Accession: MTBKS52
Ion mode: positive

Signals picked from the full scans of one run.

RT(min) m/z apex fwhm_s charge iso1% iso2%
17.11 401.299 3.5e1 4 - - -
17.11 546.493 3.3e1 4 - - -
17.11 705.719 2.8e1 3 - - -
17.11 371.285 2.5e1 10 - - -
17.11 473.348 2.1e1 4 - - -
17.11 410.349 2.0e1 3 - - -
17.11 533.362 1.6e1 4 - - -
17.11 170.104 1.4e1 9 - - -
17.11 488.379 1.2e1 4 - - -
17.12 508.477 3.6e1 7 - - -
17.12 746.734 2.8e1 7 - - -
17.12 721.567 2.7e1 4 - - -
17.12 102.095 2.2e1 6 - - -
17.12 368.390 1.9e1 4 - - -
17.12 355.283 1.9e1 5 - - -
17.12 528.553 1.8e1 6 - - -
17.12 579.570 4.8e1 4 - - -
17.12 673.635 3.9e1 9 - - -
17.12 685.633 3.4e1 4 - - -
17.12 599.528 3.2e1 15 - - -
17.12 438.385 1.9e1 5 - - -
17.13 654.637 5.3e1 4 - - -
17.13 609.613 5.2e1 13 - - -
17.13 614.565 4.8e1 7 - - -
17.13 691.663 3.5e1 3 - - -
17.13 679.690 2.7e1 4 - - -
17.13 273.173 2.5e1 4 - - -
17.13 749.738 1.7e1 5 - - -
17.13 515.434 1.4e1 6 - - -
17.13 483.476 1.2e1 4 - - -
17.14 628.589 5.2e1 7 - - -
17.14 563.532 4.6e1 12 - - -
17.14 597.498 2.0e1 7 - - -
17.14 715.691 1.9e1 4 - - -
17.14 440.366 1.5e1 3 - - -
17.14 410.360 1.5e1 4 - - -
17.14 366.329 1.4e1 3 - - -
17.15 686.640 3.9e1 3 - - -
17.15 445.322 3.6e1 13 - - -
17.15 597.616 3.4e1 5 - - -
17.15 556.465 3.0e1 4 - - -
17.15 547.497 3.0e1 9 - - -
17.15 954.623 1.9e1 3 - - -
17.16 698.646 5.0e1 12 - - -
17.16 668.613 4.5e1 6 - - -
17.16 570.482 4.5e1 5 - - -
17.16 546.502 3.5e1 3 - - -
17.16 584.608 2.7e1 6 - - -
17.16 541.547 2.7e1 6 - - -
17.16 503.425 1.8e1 4 - - -
17.16 464.396 1.4e1 4 - - -
17.17 573.503 3.4e1 8 - - -
17.17 313.241 2.7e1 4 - - -
17.17 653.684 2.5e1 5 - - -
17.17 784.720 1.8e1 4 - - -
17.17 579.562 5.3e1 10 - - -
17.17 574.540 5.0e1 9 - - -
17.17 629.569 3.7e1 4 - - -
17.17 487.372 2.9e1 17 - - -
17.17 774.556 2.6e1 6 - - -
17.17 738.559 2.1e1 3 - - -
17.18 419.321 4.3e1 10 - - -
17.18 575.535 3.9e1 16 - - -
17.18 702.424 3.3e1 3 - - -
17.18 707.507 2.7e1 5 - - -
17.18 685.656 2.3e1 5 - - -
17.18 713.671 2.3e1 6 - - -
17.18 555.574 2.1e1 5 - - -
17.19 736.548 5.2e1 6 - - -
17.19 524.514 4.7e1 3 - - -
17.19 484.484 1.9e1 3 - - -
17.19 393.311 1.8e1 8 - - -
17.19 732.502 1.3e1 3 - - -
17.20 844.654 4.1e1 7 - - -
17.20 677.672 3.8e1 5 - - -
17.20 748.760 3.2e1 3 - - -
17.20 149.026 1.6e1 7 - - -
17.20 136.022 1.0e1 3 - - -
17.21 443.339 5.1e1 9 - - -
17.21 631.592 4.3e1 6 - - -
17.21 441.306 4.0e1 12 - - -
17.21 663.668 3.9e1 3 - - -
17.21 534.513 3.7e1 8 - - -
17.21 518.466 2.3e1 4 - - -
17.21 711.678 2.2e1 4 - - -
17.21 504.456 2.2e1 4 - - -
17.21 533.366 2.0e1 4 - - -
17.22 540.559 4.7e1 4 - - -
17.22 641.590 4.5e1 4 - - -
17.22 704.687 4.2e1 5 - - -
17.22 399.316 4.2e1 5 - - -
17.22 702.701 3.5e1 4 - - -
17.22 559.498 2.7e1 8 - - -
17.22 507.475 1.6e1 2 - - -
17.23 659.608 5.2e1 6 - - -
17.23 526.536 4.9e1 17 - - -
17.23 563.526 4.4e1 4 - - -
17.23 401.290 4.3e1 10 - - -
17.23 539.535 4.3e1 10 - - -
17.23 512.524 3.6e1 6 - - -
